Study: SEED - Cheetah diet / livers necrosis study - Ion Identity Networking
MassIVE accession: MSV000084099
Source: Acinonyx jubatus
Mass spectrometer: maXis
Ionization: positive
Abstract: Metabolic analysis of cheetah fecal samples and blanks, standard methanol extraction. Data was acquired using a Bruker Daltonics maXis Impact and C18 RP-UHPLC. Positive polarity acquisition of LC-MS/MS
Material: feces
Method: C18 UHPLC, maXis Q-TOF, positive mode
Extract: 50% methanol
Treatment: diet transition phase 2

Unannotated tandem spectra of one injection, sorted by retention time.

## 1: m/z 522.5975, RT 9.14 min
522.5128 [55]; 522.5981 [999]

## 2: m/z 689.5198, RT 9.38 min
221.1113 [52]; 689.5160 [999]

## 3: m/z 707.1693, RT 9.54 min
223.0648 [46]; 225.0583 [21]; 281.0518 [23]; 285.0048 [15]; 287.0100 [19]; 299.0623 [36]; 343.0181 [20]; 355.0698 [61]; 356.0718 [41]; 357.0664 [76]; 358.0715 [23]; 359.0279 [15]; 361.0272 [32]; 371.1007 [15]; 373.0979 [21]; 430.0910 [16]; 431.0944 [16]; 707.1693 [999]

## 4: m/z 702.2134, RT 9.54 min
223.0639 [372]; 224.0643 [97]; 225.0431 [150]; 281.0494 [134]; 285.0096 [240]; 297.0858 [89]; 299.0622 [385]; 341.0178 [162]; 355.0704 [999]; 356.0714 [280]; 357.0667 [173]; 359.0301 [368]; 360.0291 [109]; 361.0267 [72]; 371.1023 [246]; 372.1028 [111]; 429.0888 [201]; 430.0906 [131]

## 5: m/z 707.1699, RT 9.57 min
223.0641 [34]; 224.0694 [23]; 285.0068 [23]; 286.0105 [25]; 299.0632 [28]; 300.0681 [43]; 341.0204 [29]; 343.0104 [22]; 355.0696 [52]; 356.0748 [49]; 357.0655 [89]; 359.0231 [29]; 360.0255 [19]; 361.0278 [34]; 372.1021 [23]; 373.0994 [21]; 431.0861 [28]; 707.1675 [999]

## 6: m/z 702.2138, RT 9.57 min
149.0455 [160]; 223.0646 [310]; 224.0636 [92]; 225.0428 [131]; 267.0020 [136]; 281.0514 [113]; 285.0118 [242]; 299.0595 [333]; 300.0638 [122]; 341.0195 [148]; 355.0699 [999]; 356.0715 [360]; 357.0708 [158]; 359.0274 [298]; 371.1003 [172]; 372.1022 [108]; 429.0905 [191]; 445.1216 [98]

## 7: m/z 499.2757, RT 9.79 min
162.9073 [47]; 497.3816 [129]; 499.2738 [999]

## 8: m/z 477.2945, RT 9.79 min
80.9483 [48]; 105.0713 [31]; 147.1155 [93]; 166.1204 [37]; 171.0152 [36]; 184.8887 [43]; 253.0430 [999]; 254.0442 [84]; 271.0619 [36]; 309.1049 [436]; 327.1184 [59]; 328.1251 [30]; 363.1698 [32]; 365.1678 [293]; 366.1717 [98]; 367.1783 [32]; 461.2614 [37]; 474.3513 [72]

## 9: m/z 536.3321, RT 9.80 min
253.0420 [713]; 254.0480 [85]; 256.2655 [50]; 281.2945 [173]; 282.2792 [852]; 283.2839 [202]; 299.3047 [169]; 300.3094 [43]; 309.1063 [792]; 310.1093 [180]; 363.7831 [62]; 365.1680 [999]; 366.1705 [278]; 383.1784 [92]; 421.2316 [163]; 453.7840 [63]; 499.2761 [355]; 533.3605 [42]

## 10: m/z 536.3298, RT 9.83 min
184.8859 [52]; 253.0421 [245]; 254.0473 [101]; 281.2977 [300]; 282.2798 [999]; 283.2822 [372]; 299.3044 [195]; 309.1042 [277]; 318.7918 [81]; 327.1190 [82]; 336.8087 [79]; 363.7937 [73]; 365.1693 [397]; 366.1779 [66]; 381.8015 [148]; 408.7909 [66]; 421.2312 [82]; 499.2784 [158]

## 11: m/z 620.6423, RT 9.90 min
269.9372 [54]; 287.9466 [46]; 289.9428 [69]; 331.9538 [120]; 351.9619 [78]; 353.9550 [46]; 393.9717 [199]; 413.9779 [118]; 415.9724 [116]; 455.9877 [195]; 457.9832 [50]; 475.9941 [179]; 477.9897 [406]; 478.9911 [52]; 540.0070 [999]; 541.0104 [120]; 558.0182 [329]; 559.0191 [54]

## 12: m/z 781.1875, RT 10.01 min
266.9988 [29]; 281.0520 [37]; 285.0100 [27]; 299.0615 [75]; 300.0628 [31]; 301.0602 [58]; 355.0725 [105]; 356.0727 [93]; 357.0708 [93]; 358.0680 [32]; 359.0285 [37]; 360.0284 [30]; 361.0246 [30]; 371.1009 [34]; 372.1036 [28]; 429.0920 [28]; 431.0887 [37]; 781.1874 [999]

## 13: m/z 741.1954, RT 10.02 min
147.0665 [149]; 149.0454 [401]; 167.0566 [214]; 221.0839 [146]; 225.0426 [250]; 239.0955 [279]; 281.0512 [522]; 282.0526 [140]; 299.0618 [999]; 300.0624 [229]; 301.0612 [140]; 341.0197 [257]; 344.9765 [163]; 359.0299 [493]; 360.0292 [193]; 415.0375 [347]; 416.0357 [169]; 429.0901 [135]

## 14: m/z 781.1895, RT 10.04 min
224.0655 [38]; 281.0529 [35]; 285.0126 [42]; 287.0077 [33]; 297.0865 [30]; 299.0639 [57]; 300.0601 [64]; 355.0690 [143]; 356.0701 [112]; 357.0681 [101]; 358.0689 [38]; 359.0299 [56]; 360.0258 [36]; 373.1016 [46]; 429.0890 [51]; 431.0923 [49]; 588.5510 [31]; 781.1870 [999]

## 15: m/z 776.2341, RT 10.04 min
149.0456 [138]; 223.0665 [278]; 281.0530 [172]; 285.0101 [197]; 286.0086 [106]; 299.0623 [341]; 300.0633 [176]; 341.0154 [249]; 342.0261 [88]; 355.0696 [999]; 356.0721 [359]; 357.0688 [235]; 359.0272 [213]; 360.0265 [139]; 371.1019 [291]; 372.1019 [123]; 429.0909 [189]; 445.1204 [90]

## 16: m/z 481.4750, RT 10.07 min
198.1845 [72]; 225.2312 [94]; 226.2178 [844]; 227.2215 [159]; 243.2423 [147]; 244.2428 [25]; 254.2462 [40]; 281.2942 [178]; 282.2785 [999]; 283.2836 [171]; 299.3084 [154]; 300.3030 [37]; 310.3138 [63]; 479.2585 [35]

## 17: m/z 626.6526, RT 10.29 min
190.9025 [78]; 287.9519 [34]; 311.2952 [43]; 331.9544 [42]; 355.0687 [72]; 393.9753 [38]; 394.9709 [31]; 415.9708 [63]; 477.9867 [61]; 540.0103 [42]; 541.0076 [165]; 542.0143 [104]; 622.0280 [53]; 622.9603 [46]; 623.0319 [999]; 623.3835 [27]; 624.0333 [793]; 625.0380 [94]

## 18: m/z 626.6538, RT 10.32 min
190.9051 [26]; 289.9477 [29]; 290.9241 [32]; 355.0709 [39]; 393.9702 [27]; 394.9835 [38]; 456.9905 [79]; 477.9943 [39]; 478.9959 [34]; 540.0060 [47]; 541.0084 [146]; 542.0107 [70]; 559.0220 [26]; 560.0270 [33]; 622.0298 [75]; 623.0296 [999]; 624.0316 [632]; 625.0377 [91]

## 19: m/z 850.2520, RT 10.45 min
223.0642 [212]; 225.0425 [70]; 281.0502 [135]; 285.0097 [114]; 299.0619 [201]; 300.0625 [99]; 341.0173 [112]; 355.0708 [999]; 356.0687 [291]; 357.0680 [136]; 359.0316 [195]; 360.0290 [62]; 371.1007 [346]; 372.1032 [145]; 373.0966 [87]; 429.0923 [180]; 430.0861 [99]; 445.1192 [141]

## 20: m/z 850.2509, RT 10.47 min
223.0644 [227]; 281.0509 [133]; 285.0091 [140]; 297.0813 [100]; 299.0626 [265]; 300.0651 [88]; 341.0187 [144]; 355.0699 [999]; 356.0710 [326]; 357.0686 [158]; 359.0294 [233]; 360.0303 [95]; 371.1020 [332]; 372.1025 [104]; 373.0983 [92]; 429.0885 [235]; 430.0879 [91]; 445.1208 [95]

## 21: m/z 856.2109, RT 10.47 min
281.0496 [55]; 299.0644 [103]; 300.0636 [72]; 301.0598 [84]; 355.0717 [273]; 356.0704 [197]; 357.0693 [302]; 358.0687 [120]; 359.0283 [74]; 360.0295 [78]; 361.0325 [62]; 371.1055 [68]; 372.0995 [84]; 373.1013 [155]; 374.0994 [70]; 431.0857 [84]; 446.1225 [53]; 856.2060 [999]

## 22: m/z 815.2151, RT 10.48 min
149.0457 [205]; 221.0854 [240]; 225.0438 [200]; 239.0963 [442]; 266.9991 [140]; 281.0537 [338]; 285.0097 [267]; 299.0618 [686]; 300.0678 [115]; 341.0209 [119]; 344.9767 [101]; 355.0713 [999]; 356.0705 [375]; 357.0691 [196]; 359.0293 [260]; 360.0296 [99]; 415.0381 [199]; 418.9977 [139]

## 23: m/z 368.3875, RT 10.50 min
88.0771 [62]; 97.1011 [47]; 242.2466 [42]; 368.3870 [999]

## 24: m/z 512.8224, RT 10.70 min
253.2653 [210]; 254.2482 [999]; 255.2526 [281]; 256.2567 [66]; 271.2749 [105]; 281.2949 [95]; 282.2807 [948]; 283.2840 [450]; 284.2909 [109]; 299.3034 [86]; 300.3098 [69]; 310.3121 [163]; 318.7924 [208]; 319.7951 [144]; 336.8000 [90]; 363.7863 [122]; 408.7849 [166]; 426.7989 [68]

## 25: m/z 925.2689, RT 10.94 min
223.0645 [221]; 281.0518 [150]; 285.0117 [132]; 299.0611 [273]; 341.0180 [149]; 355.0701 [999]; 356.0725 [369]; 357.0688 [225]; 359.0281 [246]; 360.0285 [93]; 371.1018 [427]; 372.1010 [194]; 373.0971 [157]; 429.0918 [445]; 430.0891 [155]; 431.0851 [89]; 445.1201 [156]; 922.0090 [197]

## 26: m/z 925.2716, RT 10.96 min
223.0650 [198]; 267.0008 [97]; 281.0500 [134]; 285.0105 [188]; 299.0628 [356]; 355.0704 [999]; 356.0735 [392]; 357.0691 [238]; 359.0286 [409]; 360.0305 [111]; 361.0262 [106]; 371.1010 [378]; 372.1017 [166]; 429.0885 [410]; 430.0874 [123]; 431.0863 [134]; 445.1185 [154]; 922.0115 [296]

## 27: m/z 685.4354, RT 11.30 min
683.4323 [28]; 685.4375 [999]

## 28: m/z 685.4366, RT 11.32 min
685.4368 [999]

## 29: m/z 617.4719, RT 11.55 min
82.9459 [31]; 115.9635 [28]; 311.9479 [23]; 331.9554 [45]; 393.9708 [44]; 413.9761 [23]; 415.9764 [29]; 455.9800 [67]; 457.9870 [28]; 475.9911 [50]; 477.9915 [115]; 540.0075 [237]; 558.0171 [77]; 559.5188 [999]; 560.4301 [29]; 560.5212 [439]; 561.5289 [75]; 615.5793 [127]

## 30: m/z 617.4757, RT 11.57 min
269.9402 [30]; 289.9444 [29]; 393.9712 [38]; 415.9772 [29]; 455.9924 [41]; 475.9973 [50]; 477.9906 [52]; 540.0071 [125]; 558.0299 [30]; 559.5187 [999]; 560.5229 [445]; 561.5261 [38]; 615.5789 [108]

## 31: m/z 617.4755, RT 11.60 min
80.9483 [37]; 245.9349 [26]; 290.9217 [23]; 331.9566 [37]; 373.9640 [31]; 393.9698 [62]; 415.9731 [25]; 455.9891 [47]; 475.9965 [76]; 477.9870 [88]; 540.0045 [267]; 558.0143 [100]; 559.5172 [999]; 560.5197 [449]; 561.5250 [110]; 562.5311 [23]; 615.5720 [80]

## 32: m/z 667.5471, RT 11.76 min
117.9594 [44]; 226.9506 [111]; 311.2932 [448]; 312.2970 [99]; 664.5919 [54]; 665.5239 [51]; 667.5524 [999]

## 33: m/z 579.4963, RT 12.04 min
80.9485 [62]; 208.8941 [52]; 216.9204 [200]; 577.3438 [53]; 579.4930 [999]

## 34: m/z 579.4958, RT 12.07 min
80.9492 [44]; 158.9655 [65]; 577.4087 [47]; 577.4966 [65]; 579.4967 [999]
